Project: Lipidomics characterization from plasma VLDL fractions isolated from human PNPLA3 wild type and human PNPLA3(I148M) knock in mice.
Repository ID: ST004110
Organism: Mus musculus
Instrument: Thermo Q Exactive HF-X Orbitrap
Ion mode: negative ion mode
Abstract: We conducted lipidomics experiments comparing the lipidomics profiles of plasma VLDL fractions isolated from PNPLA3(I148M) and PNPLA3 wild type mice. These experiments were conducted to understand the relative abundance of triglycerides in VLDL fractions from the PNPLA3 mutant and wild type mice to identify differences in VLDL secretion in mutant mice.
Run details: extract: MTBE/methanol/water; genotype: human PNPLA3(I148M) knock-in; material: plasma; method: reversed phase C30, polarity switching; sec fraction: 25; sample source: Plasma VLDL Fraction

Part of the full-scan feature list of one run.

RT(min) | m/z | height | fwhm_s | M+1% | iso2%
0.12 | 248.8989 | 4.1e5 | 11 | - | -
0.24 | 249.0446 | 4.6e5 | 11 | - | -
0.57 | 248.9049 | 3.4e5 | 32 | - | -
0.90 | 350.8676 | 5.4e5 | 47 | - | -
0.90 | 249.0491 | 4.0e5 | 20 | - | -
0.90 | 314.9094 | 2.9e5 | 43 | - | -
0.92 | 346.8723 | 3.5e6 | 52 | - | -
0.92 | 348.8700 | 2.6e6 | 48 | - | -
0.92 | 356.9012 | 1.8e6 | 46 | 4 | 48
0.92 | 560.8766 | 4.4e5 | 44 | - | -
0.93 | 312.9112 | 6.5e5 | 45 | - | -
0.96 | 248.8983 | 4.6e5 | 18 | - | -
0.98 | 275.8245 | 2.1e6 | 4 | - | -
0.98 | 273.8277 | 2.1e6 | 4 | - | -
0.98 | 248.9539 | 3.1e5 | 20 | - | -
0.99 | 201.8018 | 1.5e7 | 4 | 2 | 8
0.99 | 257.8193 | 1.5e7 | 4 | - | -
0.99 | 255.8225 | 1.4e7 | 4 | - | -
0.99 | 259.8161 | 6.1e6 | 4 | - | -
0.99 | 219.8916 | 3.0e6 | 4 | - | -
0.99 | 221.8887 | 2.9e6 | 4 | - | -
0.99 | 339.9165 | 1.7e6 | 4 | 9 | 104
0.99 | 200.8052 | 1.6e6 | 4 | - | -
0.99 | 261.8127 | 1.3e6 | 4 | - | -
0.99 | 258.8191 | 1.1e6 | 4 | - | -
0.99 | 223.8859 | 1.0e6 | 4 | - | -
0.99 | 219.8453 | 9.7e5 | 4 | - | -
0.99 | 256.8223 | 9.5e5 | 4 | - | -
0.99 | 253.8269 | 9.2e5 | 4 | - | -
0.99 | 343.9104 | 5.2e5 | 4 | - | -
0.99 | 260.8159 | 3.8e5 | 4 | - | -
1.01 | 297.8695 | 3.3e6 | 4 | - | -
1.01 | 299.8665 | 3.0e6 | 4 | 7 | 36
1.01 | 221.8516 | 1.1e6 | 4 | - | -
1.01 | 223.8486 | 1.0e6 | 4 | - | -
1.01 | 265.8512 | 9.3e5 | 4 | - | -
1.01 | 221.8424 | 7.2e5 | 4 | - | -
1.01 | 267.8479 | 5.2e5 | 4 | - | -
1.01 | 241.9945 | 5.0e5 | 5 | - | -
1.01 | 225.8457 | 4.3e5 | 4 | - | -
1.01 | 220.8553 | 3.2e5 | 5 | - | -
1.01 | 222.8524 | 3.0e5 | 4 | - | -
1.05 | 205.8397 | 6.2e7 | 4 | - | -
1.05 | 207.8366 | 5.9e7 | 4 | - | -
1.05 | 235.9262 | 2.0e7 | 3 | 3 | -
1.05 | 209.8336 | 1.9e7 | 4 | 2 | 11
1.05 | 346.8724 | 1.8e7 | 3 | - | -
1.05 | 231.9317 | 1.6e7 | 3 | - | -
1.05 | 215.8684 | 1.5e7 | 4 | - | -
1.05 | 201.8018 | 1.4e7 | 3 | - | -
1.05 | 348.8701 | 1.3e7 | 3 | - | -
1.05 | 217.8654 | 9.4e6 | 4 | - | -
1.05 | 273.8277 | 8.8e6 | 3 | - | -
1.05 | 249.9773 | 8.1e6 | 4 | - | -
1.05 | 275.8245 | 7.9e6 | 3 | - | -
1.05 | 219.8916 | 4.7e6 | 3 | - | -
1.05 | 221.8887 | 4.4e6 | 3 | - | -
1.05 | 203.8442 | 3.6e6 | 4 | - | -
1.05 | 352.8542 | 3.5e6 | 4 | - | -
1.05 | 257.9393 | 3.0e6 | 4 | - | -
1.05 | 225.8972 | 2.9e6 | 3 | - | -
1.05 | 277.8216 | 2.5e6 | 4 | - | -
1.05 | 283.8563 | 2.3e6 | 4 | - | -
1.05 | 350.8681 | 2.2e6 | 3 | - | -
1.05 | 229.9208 | 1.7e6 | 3 | - | -
1.05 | 285.8534 | 1.6e6 | 4 | - | -
1.05 | 233.9305 | 1.6e6 | 3 | - | -
1.05 | 219.8625 | 1.6e6 | 3 | - | -
1.05 | 223.8859 | 1.2e6 | 4 | - | -
1.05 | 227.8943 | 1.1e6 | 3 | - | -
1.05 | 203.7990 | 1.1e6 | 4 | - | -
1.05 | 206.8399 | 9.9e5 | 4 | - | -
1.05 | 259.9363 | 9.2e5 | 4 | - | -
1.05 | 213.8730 | 8.8e5 | 3 | - | -
1.05 | 208.8369 | 8.7e5 | 4 | - | -
1.05 | 426.9685 | 8.5e5 | 3 | - | -
1.05 | 249.0460 | 7.9e5 | 71 | - | -
1.05 | 248.8982 | 7.9e5 | 4 | - | -
1.05 | 303.9139 | 7.8e5 | 3 | - | -
1.05 | 239.9495 | 7.4e5 | 4 | - | -
1.05 | 229.9374 | 7.1e5 | 4 | - | -
1.05 | 260.9166 | 6.2e5 | 4 | - | -
1.05 | 271.8320 | 6.1e5 | 4 | - | -
1.05 | 349.9453 | 4.6e5 | 4 | - | -
1.05 | 242.9437 | 4.2e5 | 4 | - | -
1.05 | 248.9449 | 3.4e5 | 11 | - | -
1.05 | 279.8182 | 3.2e5 | 4 | - | -
1.05 | 311.1693 | 2.9e5 | 4 | - | -
1.13 | 273.8278 | 7.4e5 | 5 | - | -
1.13 | 275.8245 | 6.4e5 | 5 | - | -
1.13 | 239.0926 | 3.4e5 | 9 | - | -
1.13 | 227.0715 | 2.9e5 | 10 | - | -
1.14 | 305.1190 | 3.2e5 | 12 | - | -
1.16 | 249.0414 | 3.0e5 | 14 | - | -
1.20 | 242.1765 | 3.5e5 | 10 | 15 | -
1.20 | 211.0973 | 3.4e5 | 11 | - | -
1.22 | 248.9016 | 4.8e5 | 14 | - | -
1.28 | 209.0947 | 7.1e5 | 9 | 11 | -
1.29 | 225.0719 | 7.0e5 | 8 | 11 | -
1.31 | 536.9752 | 4.3e5 | 10 | 16 | 49
